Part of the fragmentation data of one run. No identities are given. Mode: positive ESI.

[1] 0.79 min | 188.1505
86.1026 (46), 88.1112 (10), 107.9567 (6), 114.9617 (7), 119.9706 (7), 120.0844 (8), 127.1363 (6), 128.1075 (27), 128.9392 (4), 129.0927 (6), 131.1236 (8), 136.9539 (7), 140.0573 (7), 145.1057 (6), 145.1366 (100), 146.1339 (5), 146.9241 (5), 157.0920 (4), 159.9688 (6), 162.0125 (10), 163.9303 (4), 164.0325 (6), 169.1386 (6), 170.1193 (5), 174.1245 (4), 181.9507 (11)

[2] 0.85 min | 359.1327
83.0902 (100), 85.1068 (5), 88.0432 (5), 96.0954 (6), 102.0613 (7), 166.9919 (6), 172.0502 (11), 176.9656 (6), 180.0736 (15), 182.0350 (8), 185.1684 (6), 197.9852 (5), 204.0795 (5), 215.1389 (9), 216.0277 (6), 217.0191 (7), 243.0553 (6), 245.1134 (7), 247.0760 (6), 249.9388 (6), 266.2621 (6), 268.8570 (5), 268.9199 (11), 272.0551 (6), 275.1581 (5), 275.9799 (7), 311.0362 (18), 311.9809 (7), 315.9939 (6), 319.0361 (5), 331.2137 (5), 338.0455 (5), 338.0742 (5), 338.9082 (5), 340.1909 (7), 343.1633 (6)

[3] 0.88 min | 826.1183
146.0666 (6), 188.0721 (40), 189.0797 (8), 205.0997 (38), 206.1006 (5), 331.9444 (5), 411.9883 (5), 449.0260 (5), 477.9885 (6), 482.0910 (5), 539.9941 (5), 558.0132 (7), 617.9993 (4), 621.9877 (24), 622.0295 (100), 623.0388 (13), 624.0403 (7), 649.3797 (5), 653.1423 (5)

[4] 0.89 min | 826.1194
188.0725 (18), 205.0999 (29), 274.9343 (4), 477.9890 (5), 540.0029 (5), 622.0266 (100), 623.0370 (7), 624.0281 (4)

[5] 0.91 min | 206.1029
118.0695 (11), 132.0846 (7), 144.0839 (13), 146.0637 (40), 147.0659 (4), 159.0953 (7), 170.0625 (4), 188.0732 (100), 189.0764 (10)

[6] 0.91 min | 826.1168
188.0738 (24), 205.0996 (28), 622.0293 (100), 623.0313 (14)

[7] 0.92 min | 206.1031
118.0691 (12), 132.0852 (6), 143.0762 (4), 144.0844 (12), 146.0635 (41), 159.0947 (7), 170.0626 (6), 188.0734 (100), 189.0759 (12)

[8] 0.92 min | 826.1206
188.0735 (27), 189.0751 (4), 205.0999 (23), 206.1058 (5), 477.9899 (4), 540.0056 (7), 622.0304 (100), 623.0321 (9)

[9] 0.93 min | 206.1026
118.0691 (8), 132.0850 (4), 144.0839 (10), 146.0635 (28), 159.0947 (7), 188.0732 (100), 189.0763 (11)

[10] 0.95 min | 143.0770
113.9660 (8), 115.0571 (33), 115.8556 (10), 117.0601 (18), 117.0735 (18), 125.9920 (10), 127.0429 (14), 128.0532 (11), 131.9794 (10), 141.0335 (15), 143.0762 (100)

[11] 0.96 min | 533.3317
130.0672 (6), 137.0621 (18), 139.1258 (4), 183.0692 (5), 188.0661 (13), 203.0513 (4), 205.0995 (9), 217.0398 (5), 250.1426 (13), 264.1281 (5), 266.9545 (5), 267.1342 (6), 267.1716 (100), 268.1753 (16), 269.1754 (6), 307.0599 (5), 310.1432 (5), 321.0337 (4), 334.0282 (4), 391.9769 (5), 393.0162 (4), 397.4078 (5), 415.4669 (5), 416.9581 (5), 531.3266 (7)

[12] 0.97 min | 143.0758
84.9629 (25), 113.9660 (24), 115.0549 (21), 115.9847 (19), 119.0187 (15), 131.9764 (16), 136.9540 (9), 140.0457 (9), 143.0777 (100)

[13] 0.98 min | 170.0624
86.9617 (8), 100.9950 (9), 115.0578 (11), 123.0816 (7), 128.9895 (6), 129.9815 (5), 135.0015 (9), 142.0717 (12), 143.1255 (6), 160.0794 (6), 162.9724 (8), 170.0617 (100)

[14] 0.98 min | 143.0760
80.9451 (8), 84.9664 (9), 97.0249 (17), 98.0085 (16), 99.0490 (15), 102.9756 (9), 113.9692 (10), 114.0283 (10), 114.0965 (18), 115.0574 (25), 116.0547 (11), 118.9740 (11), 120.0291 (10), 122.0196 (13), 125.0292 (11), 128.0513 (11), 128.9590 (8), 131.9742 (10), 137.9876 (12), 140.0446 (18), 140.9969 (16), 143.0746 (100)

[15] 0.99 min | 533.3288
137.0634 (14), 144.0302 (7), 181.0820 (5), 250.1421 (28), 251.1526 (7), 267.1716 (100), 268.1079 (4), 268.1813 (6), 290.1622 (4), 331.1388 (5), 337.2147 (5), 394.0477 (6), 431.3184 (6), 435.0854 (6), 441.2481 (9), 448.9659 (7), 474.1567 (4), 531.0601 (5)

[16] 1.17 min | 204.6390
118.0699 (13), 127.0441 (4), 132.0831 (7), 142.0672 (5), 143.0813 (5), 144.0819 (10), 146.0641 (25), 159.0950 (12), 176.9710 (5), 188.0724 (100), 189.0757 (8), 195.0204 (5)

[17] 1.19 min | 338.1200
89.0675 (13), 97.0725 (16), 123.0552 (7), 130.0699 (100), 131.0771 (9), 141.0142 (8), 145.1360 (11), 176.0720 (31), 191.0045 (8), 231.0264 (11), 247.1105 (7), 250.9432 (7), 251.8499 (8), 254.0747 (13), 275.1941 (13), 280.0016 (7), 284.9398 (8), 313.1958 (9), 314.8825 (7), 317.9797 (10), 331.2112 (11)

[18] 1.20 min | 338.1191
86.1034 (6), 97.0692 (5), 130.0684 (100), 131.0692 (6), 132.0782 (6), 151.1000 (7), 188.0704 (5), 229.0965 (10), 235.1138 (9), 238.9665 (5), 265.9329 (5), 269.9959 (7), 271.0476 (6), 273.1181 (5), 279.9944 (4), 290.8380 (6), 308.9052 (4), 314.0423 (5), 315.0001 (4), 331.3606 (5), 335.1956 (5)

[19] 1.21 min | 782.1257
115.0584 (5), 143.0924 (6), 144.0838 (100), 145.0871 (15), 161.1103 (81), 162.1108 (11), 245.0115 (5), 311.0129 (9), 351.9609 (5), 354.9450 (4), 369.0520 (5), 385.0130 (7), 413.9696 (6), 424.9895 (6), 477.5772 (5), 483.5271 (5), 502.0172 (5), 507.2592 (5), 527.1321 (7), 540.1153 (5), 545.8226 (5), 553.4631 (5), 554.2911 (6), 565.9221 (5), 590.1205 (4), 604.3317 (6), 622.0300 (28), 648.0684 (4), 670.0441 (4), 678.0653 (6), 681.1258 (5), 699.9708 (6), 738.4388 (4), 739.9521 (7)

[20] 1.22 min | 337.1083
120.0169 (8), 130.0686 (51), 131.0728 (6), 138.0559 (7), 176.0744 (7), 188.0448 (10), 202.0559 (9), 202.9059 (7), 210.0785 (10), 222.0297 (6), 253.8551 (6), 263.0498 (6), 269.0805 (6), 295.2028 (8), 305.2181 (7), 326.1664 (5), 326.9222 (6), 328.6865 (5), 331.2176 (7), 335.1629 (7), 337.1082 (100)

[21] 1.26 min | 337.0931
107.9823 (67), 115.0547 (87), 130.0688 (77), 144.0831 (60), 163.0820 (63), 190.1078 (80), 191.0928 (67), 201.0089 (67), 209.1183 (83), 220.1393 (87), 221.0323 (100), 239.0248 (87), 273.9750 (87), 291.1157 (60), 294.9191 (73), 296.9424 (57), 299.9021 (70), 303.0306 (93), 314.8636 (73), 320.1958 (60), 321.1639 (67), 327.1579 (100), 330.9157 (73), 331.2127 (67), 332.9391 (57)

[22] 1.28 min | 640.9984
186.9700 (40), 195.1067 (42), 225.9475 (36), 269.9420 (36), 338.9622 (56), 341.2328 (36), 345.9815 (44), 360.9964 (53), 372.3784 (49), 393.9675 (47), 398.8858 (36), 431.8920 (47), 436.9914 (36), 440.8784 (42), 468.1267 (40), 477.9772 (47), 517.0601 (40), 545.0287 (44), 559.4600 (36), 599.1985 (51), 600.7623 (36), 602.0201 (69), 604.4165 (36), 610.6059 (60), 621.7121 (42), 622.0189 (100), 625.3502 (42)

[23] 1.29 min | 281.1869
86.1015 (27), 103.1291 (15), 104.0556 (14), 122.0325 (7), 137.0643 (40), 150.0633 (14), 177.1624 (9), 197.1553 (7), 205.2050 (5), 208.0916 (10), 219.9813 (10), 237.9118 (6), 239.9478 (5), 239.9819 (10), 243.9928 (5), 244.0476 (16), 246.0990 (8), 252.8757 (5), 255.9614 (7), 264.1614 (15), 270.1624 (9), 275.1501 (8), 277.0567 (6), 281.1889 (100)

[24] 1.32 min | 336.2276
83.0907 (4), 101.0831 (6), 107.0542 (5), 114.0967 (5), 151.0984 (8), 177.0057 (6), 184.9194 (5), 188.0428 (5), 206.1194 (44), 207.1250 (5), 214.0405 (5), 217.9472 (6), 226.0649 (7), 242.0865 (5), 245.0353 (5), 258.9162 (7), 266.9660 (6), 280.1033 (5), 295.2210 (6), 297.0576 (4), 301.1350 (5), 302.1107 (5), 310.3176 (4), 310.9001 (5), 317.0731 (5), 326.7521 (7), 331.0759 (5), 331.2199 (6), 332.1628 (6), 336.2315 (100)

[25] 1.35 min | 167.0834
74.9356 (10), 83.0912 (10), 84.9642 (100), 102.9758 (27), 116.9738 (10), 120.0606 (11), 120.0839 (5), 120.9857 (16), 121.0890 (5), 122.0870 (6), 124.0897 (7), 125.9874 (24), 134.0097 (6), 143.9999 (33), 149.0749 (8), 156.0298 (11), 156.9552 (10), 162.0096 (36), 167.0863 (8)

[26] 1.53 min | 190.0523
134.0654 (7), 144.0512 (8), 150.9690 (5), 162.0358 (6), 162.0579 (100), 163.0626 (22), 167.9835 (7), 170.9688 (5), 190.0548 (16)

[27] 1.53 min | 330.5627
116.0548 (4), 134.0606 (7), 135.0687 (7), 162.0574 (100), 163.0587 (12), 173.0157 (5), 190.0181 (5), 190.0536 (28), 202.0204 (7), 208.0635 (44), 209.0685 (4), 210.0537 (7), 220.0288 (8), 229.0073 (5), 236.0248 (5), 237.0434 (5), 238.0423 (7), 246.0096 (9), 254.0311 (7), 256.0367 (8), 257.0391 (4), 264.0221 (19), 266.0153 (4), 281.9844 (4), 282.0269 (53), 283.0340 (17), 284.0404 (4), 290.0565 (5), 298.2157 (4), 300.0338 (25), 305.3441 (4), 307.0209 (5), 308.9141 (4), 310.0296 (9), 312.7292 (4)

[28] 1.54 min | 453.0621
162.0574 (18), 172.0069 (9), 173.0170 (6), 174.0218 (6), 190.0479 (5), 192.0444 (8), 192.1073 (7), 202.0176 (10), 208.0624 (12), 209.0244 (7), 210.0487 (34), 218.0193 (8), 220.0334 (18), 224.0251 (6), 228.0564 (7), 230.0482 (8), 238.0406 (30), 239.9933 (7), 246.0081 (11), 247.0188 (11), 254.0373 (19), 256.0499 (8), 257.0298 (9), 257.0691 (10), 264.0113 (13), 273.0239 (14), 279.0698 (7), 282.0311 (86), 300.0413 (12), 301.0421 (6), 369.0504 (9), 370.0512 (12), 387.8730 (6), 417.9547 (11), 448.1289 (7), 453.0600 (100)

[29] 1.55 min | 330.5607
144.0489 (10), 162.0594 (100), 163.0565 (14), 164.0657 (5), 174.0246 (5), 184.0132 (5), 190.0129 (4), 190.0545 (24), 192.0378 (5), 197.1202 (5), 208.0273 (7), 208.0620 (17), 209.0611 (7), 210.0469 (9), 218.0127 (8), 228.0523 (10), 229.1544 (4), 236.0210 (4), 238.0354 (6), 246.0119 (10), 254.0397 (5), 256.0537 (7), 264.0226 (16), 282.0276 (45), 300.0361 (5)

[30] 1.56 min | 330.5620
145.1050 (5), 162.0324 (5), 162.0585 (100), 163.0630 (8), 164.0597 (8), 171.0010 (5), 189.0099 (5), 190.0312 (4), 190.0512 (19), 192.0345 (8), 203.0285 (5), 208.0636 (16), 219.0970 (4), 220.0283 (14), 225.0331 (5), 228.0625 (8), 229.1584 (5), 230.0370 (5), 238.0388 (11), 245.0053 (5), 246.0014 (7), 247.9692 (4), 250.0373 (5), 254.0341 (5), 256.0464 (13), 260.0527 (5), 264.0208 (8), 282.0315 (49), 282.1573 (5), 284.0365 (7), 300.0377 (23), 310.0282 (5)

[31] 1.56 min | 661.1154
159.0754 (5), 162.0575 (8), 192.0346 (6), 200.0046 (5), 202.0177 (15), 208.0327 (9), 208.0641 (15), 220.0262 (10), 238.0404 (26), 239.9535 (5), 246.0088 (8), 248.0316 (6), 254.0370 (13), 256.0530 (20), 264.0164 (30), 266.0256 (6), 273.0242 (14), 282.0292 (64), 283.0226 (8), 292.2162 (4), 300.0518 (5), 352.0491 (5), 368.0396 (4), 376.0490 (4), 412.0059 (4), 435.0504 (4), 439.0638 (5), 453.0634 (100), 454.0637 (19), 455.0688 (11), 470.9604 (5), 471.0740 (43), 472.0697 (10), 473.5189 (4), 499.0872 (4), 506.0171 (4)

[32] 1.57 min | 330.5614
116.0547 (6), 162.0584 (100), 163.0653 (5), 190.0522 (16), 192.0385 (7), 207.0218 (7), 208.0341 (5), 208.0620 (17), 209.0720 (5), 212.0640 (4), 215.0112 (4), 219.9564 (5), 220.0261 (10), 222.8595 (5), 228.0576 (10), 236.0381 (7), 238.0445 (5), 245.9880 (4), 254.0298 (4), 256.0486 (21), 264.0220 (16), 282.0287 (60), 300.0404 (7), 319.1595 (4)

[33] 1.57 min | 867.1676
192.0415 (11), 202.0152 (8), 208.0639 (7), 218.0101 (4), 230.0451 (5), 246.0051 (12), 264.0187 (44), 282.0292 (52), 283.0188 (6), 284.0416 (5), 300.0408 (7), 302.0117 (4), 406.1431 (6), 453.0623 (100), 454.0582 (25), 455.0598 (7), 471.0693 (61), 472.0310 (7), 660.1124 (33), 661.1213 (10), 662.1166 (7), 666.3920 (5), 700.0809 (5), 740.5785 (4), 741.4349 (4), 822.5449 (4)

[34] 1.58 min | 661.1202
162.0570 (10), 172.0046 (6), 202.0212 (6), 208.0631 (17), 209.0651 (7), 210.0803 (5), 220.0246 (4), 220.0870 (4), 238.0379 (12), 239.0433 (6), 245.9965 (5), 252.0234 (4), 254.0393 (7), 255.9953 (6), 256.0531 (6), 264.0208 (29), 265.0318 (4), 273.0244 (6), 282.0307 (71), 283.0342 (17), 300.0428 (16), 361.0367 (7), 412.4362 (5), 453.0609 (100), 454.0569 (23), 455.0738 (6), 459.0583 (5), 471.0688 (53), 472.0725 (6), 509.0218 (4), 527.0291 (4), 625.9285 (4), 630.9577 (4)

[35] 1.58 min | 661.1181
162.0564 (5), 202.0182 (5), 208.0627 (15), 218.0144 (4), 220.0300 (9), 238.0464 (5), 246.0064 (5), 252.0287 (7), 256.0520 (6), 264.0179 (24), 273.0239 (5), 282.0298 (35), 453.0620 (100), 454.0612 (30), 455.0565 (9), 471.0690 (35), 472.0280 (5), 472.0675 (8), 472.5368 (6)

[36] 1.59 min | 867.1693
174.0266 (5), 210.0459 (5), 213.8111 (4), 220.0267 (4), 246.0086 (10), 264.0197 (29), 282.0288 (48), 285.0315 (5), 300.0427 (8), 301.0379 (9), 453.0600 (100), 454.0704 (18), 455.0664 (8), 471.0712 (32), 472.0371 (6), 472.0718 (10), 473.0835 (5), 519.4926 (4), 556.5972 (5), 660.1110 (22), 661.1217 (14), 662.1107 (4)

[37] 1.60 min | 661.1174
162.0544 (6), 202.0209 (4), 208.0634 (14), 220.0403 (4), 246.0045 (4), 256.0498 (5), 264.0195 (21), 282.0287 (59), 283.0332 (14), 300.0400 (12), 325.0169 (4), 452.9594 (5), 453.0627 (100), 454.0591 (19), 455.0491 (6), 457.0500 (7), 471.0728 (30), 472.0395 (4), 500.0094 (5)

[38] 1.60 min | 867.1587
116.0490 (5), 192.0386 (5), 202.0201 (10), 210.0476 (6), 213.9643 (4), 238.0424 (12), 246.0067 (9), 252.0249 (6), 264.0212 (26), 282.0300 (53), 283.0387 (20), 284.0362 (8), 300.0446 (12), 388.8467 (6), 452.9514 (7), 453.0608 (100), 453.1355 (5), 454.0244 (7), 454.0625 (10), 457.4722 (5), 471.0191 (8), 471.0743 (44), 472.0782 (6), 472.5359 (5), 481.4850 (6), 494.0986 (7), 552.1348 (4), 556.5990 (5), 651.4355 (5), 652.0048 (5), 659.9850 (5), 660.1111 (34), 662.1221 (5), 698.0666 (11), 705.2823 (7), 737.9307 (5)

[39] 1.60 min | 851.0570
225.0988 (9), 230.0456 (100), 231.0443 (15), 232.1935 (8), 365.0620 (9), 367.0899 (7), 378.0839 (8), 385.0289 (9), 420.0003 (8), 442.0565 (7), 442.8903 (7), 453.0627 (12), 456.0511 (7), 463.4811 (7), 472.0424 (10), 493.5066 (8), 524.9019 (13), 531.0410 (8), 539.8104 (7), 541.1069 (11), 543.4349 (10), 552.2068 (9), 579.3550 (7), 588.3314 (8), 601.5187 (7), 629.0129 (7), 634.6208 (10), 635.7115 (8), 643.9962 (18), 645.0183 (9), 657.8167 (8), 674.5712 (7), 677.4622 (8), 687.5016 (7), 700.0287 (8), 764.4691 (7)

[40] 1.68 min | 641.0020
125.9915 (67), 140.0739 (33), 161.0353 (47), 184.0091 (30), 202.0532 (29), 203.0461 (27), 206.0471 (29), 234.9182 (24), 245.9382 (27), 277.1971 (41), 282.0277 (31), 296.9678 (40), 306.9588 (27), 329.8990 (29), 330.9440 (36), 331.2207 (29), 343.0262 (26), 417.9374 (43), 438.6734 (29), 455.9816 (56), 458.9045 (24), 467.9520 (24), 475.9995 (47), 477.3580 (39), 479.9409 (43), 483.0859 (36), 489.0495 (31), 489.9906 (34), 543.1478 (30), 551.8061 (24), 559.9005 (33), 573.7950 (46), 597.9684 (26), 602.0295 (100), 639.4996 (30), 640.9995 (90)

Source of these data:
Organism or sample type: Homo sapiens
Mass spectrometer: impact
Study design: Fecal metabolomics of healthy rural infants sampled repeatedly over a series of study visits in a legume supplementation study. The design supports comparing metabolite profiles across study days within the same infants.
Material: feces
Time: day 6
Clinical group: healthy
Extract: ethanol-water (9:1)
Method: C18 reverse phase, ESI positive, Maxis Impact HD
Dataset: Malawi Legume Study
MassIVE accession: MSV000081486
